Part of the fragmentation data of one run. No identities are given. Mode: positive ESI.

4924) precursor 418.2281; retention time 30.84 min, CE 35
m/z 239.1014 | 1000; 401.0434 | 75.

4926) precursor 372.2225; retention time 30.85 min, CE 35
m/z 165.0157 | 1000.

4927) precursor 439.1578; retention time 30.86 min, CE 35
m/z 275.1857 | 168; 276.0912 | 265; 277.1347 | 309; 290.9166 | 51; 305.0822 | 82; 309.3559 | 59; 379.1456 | 45; 380.9886 | 88; 394.0200 | 49; 395.0926 | 143; 403.1341 | 54; 420.2184 | 115; 421.2576 | 1000; 429.7109 | 55.

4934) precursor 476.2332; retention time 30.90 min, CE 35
m/z 164.9961 | 1000; 326.3166 | 65; 326.9222 | 216.

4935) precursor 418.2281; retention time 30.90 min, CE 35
m/z 239.1172 | 1000; 400.7277 | 133.

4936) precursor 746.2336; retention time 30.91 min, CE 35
m/z 260.9601 | 1000; 287.1319 | 49; 311.0013 | 90; 370.9155 | 85; 388.9066 | 48; 396.9992 | 42; 406.6507 | 78; 414.7260 | 77; 417.1011 | 47; 450.3452 | 45; 451.0394 | 83; 562.8085 | 99; 710.1274 | 79; 727.2665 | 52.

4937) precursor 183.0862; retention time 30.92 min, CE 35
m/z 129.0491 | 105; 137.0174 | 45; 141.8669 | 76; 147.0266 | 555; 164.9157 | 1000.

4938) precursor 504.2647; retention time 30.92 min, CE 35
m/z 164.9819 | 1000.

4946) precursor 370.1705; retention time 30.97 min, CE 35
m/z 121.0628 | 97; 130.8758 | 67; 149.0331 | 141; 150.1681 | 77; 184.9114 | 65; 190.0319 | 232; 208.0860 | 233; 292.0862 | 72; 299.0329 | 491; 316.9889 | 202; 335.0845 | 690; 351.3263 | 221; 352.3441 | 1000; 352.9482 | 790.

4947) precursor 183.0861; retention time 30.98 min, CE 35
m/z 128.9397 | 99; 141.9843 | 72; 146.9261 | 564; 164.9926 | 1000.

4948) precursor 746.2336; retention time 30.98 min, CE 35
m/z 261.0680 | 1000; 287.0826 | 72; 311.0679 | 60; 322.0710 | 55; 370.9619 | 140; 388.8978 | 96; 396.9728 | 72; 416.9971 | 98; 451.0543 | 92; 562.9583 | 66; 580.5919 | 48; 710.2851 | 106; 727.2103 | 65; 728.2630 | 47.

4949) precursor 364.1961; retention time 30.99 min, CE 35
m/z 130.8478 | 108; 159.1312 | 45; 167.0434 | 1000; 174.0322 | 91; 211.8893 | 82; 214.1741 | 121; 220.2082 | 49; 233.8958 | 42; 248.0161 | 104; 318.1494 | 205; 319.2379 | 71; 337.0500 | 42; 346.3271 | 273.

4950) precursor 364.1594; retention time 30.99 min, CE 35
m/z 116.0262 | 262; 150.0344 | 136; 166.9895 | 1000; 201.0933 | 402; 201.8640 | 154; 233.1512 | 227; 297.2392 | 189; 303.1616 | 119; 304.9742 | 156; 318.0847 | 148; 318.9842 | 184; 320.3717 | 133; 321.8711 | 151; 346.0390 | 448.

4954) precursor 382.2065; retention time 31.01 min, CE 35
m/z 136.9588 | 287; 149.0233 | 155; 150.9276 | 57; 166.8571 | 1000; 292.2554 | 60; 292.9294 | 545; 311.0447 | 54; 329.1028 | 59; 346.7361 | 70; 364.3333 | 82; 364.9551 | 91.

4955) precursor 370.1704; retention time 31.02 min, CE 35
m/z 149.1028 | 197; 191.0570 | 71; 203.0377 | 64; 204.1828 | 72; 208.1384 | 182; 221.1248 | 65; 298.8376 | 170; 316.8538 | 284; 334.2479 | 323; 335.1427 | 1000; 339.3713 | 93; 346.7560 | 100; 352.1781 | 533; 353.0993 | 677.

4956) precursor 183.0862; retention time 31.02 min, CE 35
m/z 68.9771 | 40; 128.8729 | 107; 141.9682 | 60; 146.9482 | 575; 164.9697 | 1000.

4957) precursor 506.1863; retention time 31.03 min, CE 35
m/z 147.0382 | 661; 165.0359 | 1000; 175.0350 | 106; 262.8365 | 233; 309.1431 | 472; 313.2151 | 130; 322.0805 | 89; 324.9512 | 322; 344.0721 | 206; 376.1021 | 84; 425.0255 | 81; 470.3432 | 73; 487.3633 | 78; 488.2776 | 412.

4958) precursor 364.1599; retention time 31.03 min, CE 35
m/z 130.9128 | 88; 166.9616 | 1000; 187.0961 | 53; 198.9208 | 95; 201.2462 | 160; 202.0356 | 354; 219.9116 | 56; 234.2612 | 94; 242.1655 | 61; 275.8146 | 115; 290.0110 | 142; 319.2661 | 71; 320.0657 | 66; 346.0228 | 76.

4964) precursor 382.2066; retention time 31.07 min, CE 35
m/z 131.0717 | 67; 133.0730 | 76; 137.1123 | 403; 148.9855 | 172; 150.9422 | 75; 167.0626 | 1000; 275.0812 | 80; 292.9307 | 772; 311.1393 | 63; 364.2380 | 176; 364.9990 | 160; 367.1891 | 43.

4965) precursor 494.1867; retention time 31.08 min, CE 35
m/z 144.9415 | 145; 162.9202 | 297; 187.0650 | 129; 205.0163 | 206; 229.1582 | 120; 247.1245 | 175; 265.0597 | 233; 279.0394 | 106; 301.0128 | 300; 314.1957 | 204; 320.3315 | 390; 321.0146 | 1000; 338.7912 | 979; 476.6946 | 108.

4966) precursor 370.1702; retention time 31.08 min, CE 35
m/z 130.9534 | 143; 149.0753 | 189; 190.0865 | 285; 208.1004 | 425; 299.0940 | 232; 316.9776 | 221; 324.1907 | 76; 327.0907 | 94; 328.1011 | 83; 334.2303 | 285; 334.9090 | 768; 352.0258 | 349; 352.7933 | 1000; 363.8175 | 286.

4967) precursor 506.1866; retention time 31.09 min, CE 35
m/z 146.9853 | 650; 164.9059 | 1000; 263.0275 | 178; 308.0579 | 78; 309.0102 | 779; 313.1729 | 130; 322.2394 | 57; 324.8950 | 378; 325.8833 | 122; 344.0062 | 129; 425.2173 | 89; 470.1030 | 55; 487.7096 | 96; 488.3825 | 233.

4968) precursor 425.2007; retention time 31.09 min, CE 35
m/z 209.2365 | 70; 261.1460 | 111; 263.1422 | 511; 275.2952 | 66; 287.0916 | 85; 302.9653 | 83; 337.1585 | 72; 350.3719 | 56; 363.1210 | 76; 365.2286 | 81; 381.3676 | 114; 389.3248 | 132; 407.2260 | 1000; 416.2596 | 58.

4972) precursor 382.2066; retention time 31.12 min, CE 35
m/z 131.1620 | 65; 137.0358 | 244; 144.8810 | 82; 149.1022 | 263; 161.0129 | 82; 166.9311 | 1000; 237.1886 | 75; 275.2746 | 70; 292.3438 | 120; 293.0546 | 726; 328.3020 | 89; 329.0392 | 327; 364.3018 | 284; 365.0194 | 181.

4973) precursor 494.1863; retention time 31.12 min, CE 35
m/z 163.0203 | 191; 187.0986 | 111; 205.0064 | 162; 228.9971 | 92; 247.1001 | 160; 265.1766 | 163; 300.8087 | 331; 302.7977 | 82; 313.1169 | 106; 314.1662 | 186; 320.0614 | 183; 320.9229 | 1000; 338.7650 | 809; 476.7770 | 83.

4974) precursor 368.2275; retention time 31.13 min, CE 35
m/z 153.0349 | 82; 159.1511 | 119; 160.1955 | 193; 205.2123 | 665; 206.1059 | 1000; 207.0572 | 55; 314.7698 | 69; 322.0797 | 46; 332.1909 | 44; 332.9817 | 65; 350.3372 | 345; 351.2746 | 58.

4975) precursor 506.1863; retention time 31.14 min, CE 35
m/z 146.8677 | 483; 164.9882 | 1000; 262.9673 | 121; 308.3801 | 110; 309.0443 | 464; 313.0517 | 141; 322.2716 | 48; 324.9082 | 322; 326.1135 | 125; 326.7227 | 655; 340.2941 | 43; 344.1935 | 156; 376.1845 | 48; 488.3433 | 218.

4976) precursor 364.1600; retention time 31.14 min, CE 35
m/z 167.0050 | 1000; 202.0802 | 886; 214.2047 | 86; 231.1769 | 145; 250.8906 | 74; 262.2026 | 140; 302.8953 | 148; 318.1568 | 107; 323.0226 | 113; 334.0156 | 69; 336.3888 | 90; 346.2345 | 268; 348.9187 | 76; 355.1472 | 195.

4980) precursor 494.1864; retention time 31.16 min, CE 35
m/z 144.9686 | 97; 162.8899 | 234; 187.1305 | 110; 204.9861 | 161; 229.0691 | 95; 247.0222 | 150; 265.2136 | 161; 279.0091 | 104; 300.8306 | 306; 303.1007 | 71; 320.1723 | 271; 320.8297 | 1000; 338.1469 | 105; 338.9447 | 721.

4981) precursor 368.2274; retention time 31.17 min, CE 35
m/z 134.9516 | 43; 159.1231 | 63; 160.0989 | 117; 205.0802 | 506; 206.2045 | 1000; 332.3097 | 43; 333.0456 | 64; 350.1325 | 213; 350.9042 | 59.

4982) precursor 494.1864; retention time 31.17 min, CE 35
m/z 144.9648 | 105; 162.7995 | 278; 204.9207 | 153; 206.0435 | 139; 247.1450 | 138; 248.1136 | 146; 266.0948 | 160; 300.8203 | 167; 301.8904 | 284; 320.8085 | 806; 321.9311 | 1000; 339.0211 | 605; 340.0061 | 422; 477.0692 | 321.

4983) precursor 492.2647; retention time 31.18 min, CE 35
m/z 313.1436 | 1000; 474.2836 | 41; 475.0729 | 64.

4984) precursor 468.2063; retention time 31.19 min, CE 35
m/z 167.0267 | 415; 174.1881 | 282; 215.7680 | 192; 248.9594 | 146; 276.2919 | 241; 284.0935 | 149; 306.3613 | 157; 379.2719 | 314; 381.1190 | 203; 397.1336 | 321; 414.7812 | 797; 433.4848 | 151; 450.1747 | 1000; 451.0994 | 313.

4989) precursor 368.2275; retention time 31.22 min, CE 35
m/z 135.1679 | 47; 153.0858 | 64; 188.9890 | 68; 205.0935 | 747; 206.1397 | 1000; 206.9951 | 76; 283.1819 | 82; 314.0419 | 44; 327.2491 | 62; 332.1978 | 53; 332.8140 | 68; 350.3118 | 165; 351.0429 | 171.

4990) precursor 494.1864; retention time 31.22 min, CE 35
m/z 144.8818 | 114; 162.8826 | 285; 187.9982 | 117; 204.8145 | 196; 230.0716 | 119; 248.0456 | 137; 266.0284 | 201; 300.9143 | 202; 301.8604 | 244; 320.7743 | 950; 321.8205 | 1000; 338.9940 | 485; 339.8318 | 540; 477.4062 | 307.

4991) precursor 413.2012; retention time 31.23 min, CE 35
m/z 215.1281 | 941; 251.1380 | 556; 283.2242 | 123; 297.1382 | 195; 313.0968 | 387; 332.9468 | 108; 337.1926 | 203; 357.4302 | 144; 367.2646 | 159; 369.1649 | 191; 377.2656 | 140; 385.2525 | 153; 395.3599 | 1000; 403.9173 | 235.

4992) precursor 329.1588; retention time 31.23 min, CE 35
m/z 139.0224 | 246; 149.0149 | 425; 153.0617 | 282; 166.9360 | 766; 203.0430 | 222; 213.0871 | 197; 251.0008 | 244; 252.9857 | 376; 263.1805 | 302; 281.0906 | 272; 283.0746 | 823; 284.1356 | 927; 293.1335 | 387; 311.2475 | 1000.

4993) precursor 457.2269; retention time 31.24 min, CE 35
m/z 275.0401 | 61; 277.2585 | 60; 279.2252 | 110; 287.1750 | 41; 289.1790 | 63; 293.2079 | 50; 295.1327 | 67; 305.2533 | 44; 307.0775 | 109; 324.9397 | 166; 411.0128 | 43; 413.3130 | 81; 421.1767 | 47; 439.2325 | 1000.

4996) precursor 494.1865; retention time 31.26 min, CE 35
m/z 162.8065 | 271; 163.9369 | 117; 204.8824 | 166; 248.0297 | 139; 266.0438 | 202; 300.8996 | 223; 301.9326 | 344; 320.2388 | 155; 320.8907 | 1000; 321.8668 | 890; 338.7854 | 619; 339.9005 | 643; 365.2041 | 132; 477.4355 | 311.

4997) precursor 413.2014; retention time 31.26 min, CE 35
m/z 169.0559 | 90; 199.0730 | 70; 215.0857 | 452; 229.1715 | 58; 251.2726 | 230; 291.0692 | 77; 297.1519 | 121; 313.2374 | 200; 326.9807 | 97; 348.1648 | 95; 360.1906 | 82; 369.2002 | 93; 395.1765 | 1000; 404.1640 | 242.

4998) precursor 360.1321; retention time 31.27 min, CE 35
m/z 106.0823 | 117; 181.0579 | 1000; 185.0789 | 43; 198.2257 | 86; 206.0932 | 47; 260.1984 | 104; 270.2759 | 59; 306.2244 | 52; 316.3189 | 69; 324.8384 | 55; 329.9223 | 105; 342.3582 | 659; 343.0905 | 148.

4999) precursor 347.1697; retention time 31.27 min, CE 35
m/z 139.0263 | 222; 156.8575 | 121; 167.1373 | 343; 184.9648 | 808; 224.9875 | 118; 243.1408 | 95; 271.2756 | 90; 287.2142 | 162; 301.0821 | 99; 302.1195 | 128; 303.1288 | 428; 311.1771 | 173; 317.1036 | 89; 329.1807 | 1000.

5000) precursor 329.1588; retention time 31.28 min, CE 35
m/z 120.9745 | 222; 139.1850 | 262; 149.0262 | 330; 153.0668 | 346; 167.0027 | 687; 203.1380 | 217; 251.0251 | 285; 252.8865 | 464; 263.1209 | 284; 281.1454 | 290; 283.0853 | 846; 284.0447 | 859; 293.1601 | 426; 311.2195 | 1000.

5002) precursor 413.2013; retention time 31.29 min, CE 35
m/z 215.0267 | 373; 233.1133 | 86; 235.2024 | 115; 251.1227 | 309; 258.8966 | 149; 265.3171 | 117; 313.1163 | 234; 348.1864 | 752; 355.3976 | 134; 360.1960 | 152; 369.2449 | 93; 377.1912 | 189; 395.1824 | 1000; 404.3624 | 290.

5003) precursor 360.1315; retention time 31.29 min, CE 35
m/z 117.0416 | 76; 135.0613 | 85; 180.8773 | 1000; 198.1614 | 149; 260.1817 | 53; 315.7322 | 71; 319.3335 | 92; 324.0453 | 94; 341.3334 | 966; 342.4115 | 893; 343.0964 | 138; 351.3018 | 59.

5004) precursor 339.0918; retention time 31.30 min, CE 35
m/z 116.8854 | 72; 151.0652 | 89; 162.9613 | 144; 176.9842 | 72; 277.0573 | 60; 279.2039 | 122; 292.7071 | 58; 295.2361 | 90; 296.9434 | 105; 303.0302 | 174; 307.1459 | 60; 311.1177 | 74; 321.1594 | 1000; 329.9532 | 161.

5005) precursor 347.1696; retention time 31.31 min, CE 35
m/z 139.0719 | 189; 166.9910 | 324; 185.1063 | 729; 225.1640 | 112; 257.1980 | 104; 270.7886 | 138; 286.9702 | 225; 300.9305 | 110; 302.1484 | 119; 303.1782 | 406; 311.3019 | 129; 329.0150 | 1000; 337.8004 | 124; 338.7629 | 126.

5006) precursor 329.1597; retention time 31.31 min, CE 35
m/z 121.0034 | 100; 149.1648 | 199; 152.9623 | 208; 167.0124 | 331; 203.0451 | 168; 212.9278 | 126; 253.0193 | 223; 275.1624 | 116; 281.1515 | 202; 283.1622 | 566; 284.1900 | 567; 293.0589 | 218; 310.2806 | 176; 311.2724 | 1000.

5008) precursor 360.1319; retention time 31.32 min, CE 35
m/z 134.8534 | 130; 163.1042 | 130; 180.1230 | 164; 180.9200 | 924; 237.8655 | 43; 246.2540 | 41; 260.3253 | 56; 279.0912 | 107; 301.8417 | 68; 329.8521 | 42; 338.6683 | 101; 341.3747 | 1000; 342.0041 | 104; 348.0146 | 94.

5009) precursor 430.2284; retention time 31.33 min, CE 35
m/z 144.9692 | 57; 162.9363 | 89; 223.1492 | 101; 237.0612 | 71; 268.0560 | 52; 320.0983 | 85; 320.7443 | 487; 338.8773 | 1000; 384.3243 | 74; 393.3544 | 105; 394.4237 | 94; 411.3763 | 140; 412.2345 | 192; 413.0957 | 125.

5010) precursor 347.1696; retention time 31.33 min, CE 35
m/z 139.0667 | 173; 157.0493 | 50; 167.0712 | 237; 185.0770 | 604; 199.0978 | 40; 225.0321 | 50; 257.0995 | 82; 287.1217 | 168; 301.1133 | 167; 303.2924 | 221; 311.1466 | 102; 319.3116 | 66; 329.1326 | 1000; 330.2099 | 49.

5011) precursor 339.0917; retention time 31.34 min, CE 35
m/z 117.0766 | 46; 162.9472 | 60; 177.1353 | 47; 205.0859 | 45; 215.0487 | 42; 251.2465 | 56; 277.1388 | 43; 293.2007 | 143; 303.2164 | 135; 311.2310 | 119; 321.0366 | 1000; 326.3550 | 72; 332.7252 | 207.

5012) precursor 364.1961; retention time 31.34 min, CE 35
m/z 167.0410 | 1000; 201.8352 | 42; 318.1153 | 41; 346.0706 | 309; 346.9926 | 50.

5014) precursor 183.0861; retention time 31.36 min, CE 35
m/z 129.0454 | 101; 141.9063 | 71; 146.9371 | 586; 164.9483 | 1000.

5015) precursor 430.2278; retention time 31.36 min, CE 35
m/z 163.0515 | 64; 223.0074 | 58; 303.0852 | 41; 320.6855 | 633; 338.7678 | 1000; 412.0338 | 123; 412.7758 | 141.

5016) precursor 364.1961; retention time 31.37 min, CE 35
m/z 149.1198 | 64; 166.9968 | 1000; 294.2542 | 60; 318.1424 | 140; 328.1675 | 82; 336.3943 | 77; 346.2302 | 544; 347.2478 | 112; 355.2786 | 49.

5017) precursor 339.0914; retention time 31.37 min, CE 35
m/z 117.1218 | 151; 144.9699 | 68; 159.0229 | 191; 162.9614 | 108; 177.1289 | 152; 205.0669 | 191; 279.1143 | 105; 293.2472 | 176; 300.7786 | 85; 303.0290 | 165; 307.0358 | 103; 307.9937 | 87; 311.1937 | 148; 321.1097 | 1000.

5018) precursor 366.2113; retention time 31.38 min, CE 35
m/z 132.9066 | 67; 159.1243 | 83; 167.9154 | 47; 226.0744 | 55; 284.9668 | 47; 318.2891 | 48; 319.8489 | 74; 323.2325 | 42; 330.0668 | 144; 338.2142 | 67; 348.2566 | 1000; 349.1695 | 50.

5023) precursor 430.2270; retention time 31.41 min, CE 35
m/z 162.9216 | 89; 302.8999 | 67; 320.2814 | 169; 320.9678 | 630; 338.0467 | 128; 338.8423 | 1000.

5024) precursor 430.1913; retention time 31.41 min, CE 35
m/z 162.8686 | 69; 320.6574 | 676; 338.7900 | 1000; 412.4688 | 152.

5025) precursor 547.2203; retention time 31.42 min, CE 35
m/z 239.0831 | 78; 385.1387 | 1000.

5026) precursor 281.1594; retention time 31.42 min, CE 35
m/z 191.1067 | 66; 205.1640 | 98; 223.0450 | 65; 235.0731 | 75; 245.1435 | 67; 263.1605 | 1000; 265.0543 | 44.

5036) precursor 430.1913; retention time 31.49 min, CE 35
m/z 162.9374 | 68; 302.9009 | 43; 320.2351 | 107; 320.8680 | 543; 338.8257 | 1000.

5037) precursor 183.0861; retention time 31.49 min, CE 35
m/z 68.9697 | 43; 128.9211 | 101; 141.9997 | 64; 147.0070 | 572; 164.9606 | 1000.

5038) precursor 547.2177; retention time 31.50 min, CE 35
m/z 239.1850 | 89; 385.1354 | 1000.

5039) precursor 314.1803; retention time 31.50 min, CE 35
m/z 135.0357 | 1000; 271.0653 | 42; 283.0862 | 86; 286.3420 | 61.

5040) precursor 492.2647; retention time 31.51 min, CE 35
m/z 313.1250 | 1000; 474.6843 | 288.

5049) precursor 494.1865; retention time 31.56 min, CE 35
m/z 144.8998 | 82; 162.9551 | 236; 186.9568 | 92; 205.0448 | 137; 229.1158 | 82; 247.0458 | 136; 265.0672 | 189; 301.0261 | 261; 302.8700 | 88; 319.8851 | 83; 320.7872 | 1000; 338.3529 | 162; 339.0345 | 587; 476.6794 | 102.

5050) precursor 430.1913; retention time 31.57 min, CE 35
m/z 162.9585 | 81; 236.9178 | 41; 320.2007 | 197; 320.9569 | 562; 338.1807 | 143; 338.9685 | 1000.

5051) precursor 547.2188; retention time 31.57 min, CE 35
m/z 239.0952 | 80; 384.3377 | 56; 385.1724 | 1000.

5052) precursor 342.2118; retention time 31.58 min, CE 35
m/z 134.9755 | 1000; 314.3677 | 114; 324.2734 | 97.

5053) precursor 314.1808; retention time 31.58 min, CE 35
m/z 135.0243 | 1000; 295.0096 | 43; 295.8736 | 97.

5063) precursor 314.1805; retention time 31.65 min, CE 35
m/z 134.9496 | 1000; 296.1586 | 353; 296.8334 | 155.

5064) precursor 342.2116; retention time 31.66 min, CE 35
m/z 134.9421 | 1000; 314.3166 | 76; 324.3262 | 60.

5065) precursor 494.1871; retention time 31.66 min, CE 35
m/z 162.9134 | 251; 186.9621 | 109; 205.0508 | 117; 228.9374 | 90; 247.1124 | 171; 265.1490 | 184; 301.0850 | 235; 302.7795 | 109; 314.3039 | 99; 318.0861 | 110; 320.7838 | 1000; 338.3168 | 146; 338.9568 | 625; 476.0343 | 158.

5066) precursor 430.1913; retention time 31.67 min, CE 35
m/z 160.8928 | 130; 179.0809 | 76; 238.1902 | 54; 251.0893 | 75; 269.3150 | 168; 303.9144 | 66; 320.2003 | 118; 320.9725 | 444; 321.9818 | 975; 338.8689 | 693; 339.8495 | 1000; 385.1150 | 887; 395.1637 | 181; 413.2193 | 521.

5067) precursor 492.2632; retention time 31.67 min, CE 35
m/z 313.2249 | 1000; 474.0707 | 63; 474.9724 | 237.

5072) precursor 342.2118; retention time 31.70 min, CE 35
m/z 134.8973 | 1000; 314.3497 | 51.

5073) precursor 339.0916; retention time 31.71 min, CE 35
m/z 145.0305 | 41; 159.0887 | 161; 162.8922 | 86; 176.8557 | 128; 283.1821 | 52; 293.0904 | 104; 295.1207 | 59; 297.0850 | 57; 303.0339 | 91; 311.1009 | 48; 320.9578 | 1000.

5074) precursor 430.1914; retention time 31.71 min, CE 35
m/z 236.8433 | 52; 269.1618 | 120; 320.7921 | 404; 321.8665 | 578; 338.7061 | 463; 339.8284 | 1000; 385.0416 | 376; 395.0463 | 52; 412.3362 | 96; 413.3545 | 388.

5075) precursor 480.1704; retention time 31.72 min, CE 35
m/z 281.3159 | 145; 282.9337 | 161; 312.0873 | 204; 320.9242 | 133; 349.1615 | 348; 391.3362 | 140; 409.0805 | 159; 426.7579 | 355; 443.4533 | 224; 444.4146 | 521; 445.0304 | 835; 462.3239 | 1000; 464.1565 | 185; 471.6796 | 118.

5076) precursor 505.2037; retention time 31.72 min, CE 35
m/z 152.9640 | 69; 171.1124 | 141; 469.1673 | 122; 487.2646 | 1000.

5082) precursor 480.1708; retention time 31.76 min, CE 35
m/z 233.2693 | 112; 280.9025 | 116; 317.2409 | 121; 318.2963 | 124; 332.3348 | 114; 348.1105 | 191; 391.0292 | 83; 396.9433 | 91; 426.9334 | 333; 434.1621 | 109; 444.3584 | 1000; 445.1153 | 530; 462.4301 | 439; 470.8570 | 110.

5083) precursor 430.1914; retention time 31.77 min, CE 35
m/z 162.8969 | 105; 269.2003 | 187; 320.2354 | 107; 320.9352 | 709; 321.8982 | 1000; 338.2929 | 100; 338.9291 | 784; 339.9008 | 872; 367.0633 | 73; 369.4236 | 134; 385.0031 | 534; 395.1218 | 96; 413.2854 | 472; 414.1386 | 106.

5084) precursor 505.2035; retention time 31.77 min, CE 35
m/z 153.0166 | 81; 171.0774 | 128; 451.3069 | 41; 469.2085 | 135; 487.1768 | 1000.

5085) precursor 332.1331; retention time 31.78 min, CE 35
m/z 145.0501 | 75; 152.8947 | 65; 162.9106 | 58; 170.0864 | 126; 180.0373 | 744; 193.0685 | 46; 219.0067 | 1000; 261.0463 | 441; 278.9201 | 606; 313.3084 | 57; 314.1147 | 51; 314.8016 | 139.

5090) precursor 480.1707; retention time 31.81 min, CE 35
m/z 239.1979 | 133; 283.1707 | 132; 332.0798 | 166; 335.9906 | 163; 348.0956 | 207; 361.7861 | 140; 393.0768 | 143; 421.0850 | 181; 426.9651 | 723; 443.2216 | 175; 444.2849 | 1000; 444.9987 | 980; 462.1273 | 603; 471.2790 | 304.

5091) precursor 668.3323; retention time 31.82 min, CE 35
m/z 327.2532 | 1000.

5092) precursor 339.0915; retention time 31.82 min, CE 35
m/z 158.9889 | 152; 162.8853 | 165; 176.9591 | 148; 189.1834 | 53; 277.3085 | 55; 279.2609 | 120; 293.1933 | 198; 295.1646 | 128; 303.2400 | 182; 307.2836 | 170; 309.0297 | 104; 311.2834 | 118; 321.2377 | 1000; 330.0012 | 129.

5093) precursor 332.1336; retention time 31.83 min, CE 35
m/z 145.0188 | 54; 153.0510 | 72; 163.0276 | 68; 170.0560 | 179; 180.0477 | 760; 192.9691 | 46; 218.9442 | 1000; 243.0860 | 42; 260.9628 | 470; 278.9706 | 644; 313.2627 | 57; 314.1670 | 43; 314.9811 | 159.

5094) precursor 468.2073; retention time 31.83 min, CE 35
m/z 166.9010 | 854; 248.9871 | 622; 275.0351 | 516; 313.0237 | 433; 317.2126 | 540; 336.3058 | 1000; 378.2862 | 525; 379.3165 | 475; 424.3661 | 945; 432.8233 | 756; 440.0493 | 490; 449.2605 | 645; 450.3091 | 900; 458.8260 | 516.

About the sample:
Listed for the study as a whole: Petroselinum crispum, blank sample
Mass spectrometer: LTQ-FT (Thermo Fisher Scientific)
Run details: cultivar: Paramount; treatment: greenhouse grown, 15N labeled; tissue: shoot; organism: Petroselinum crispum
Study: LC-MS analysis of parsley
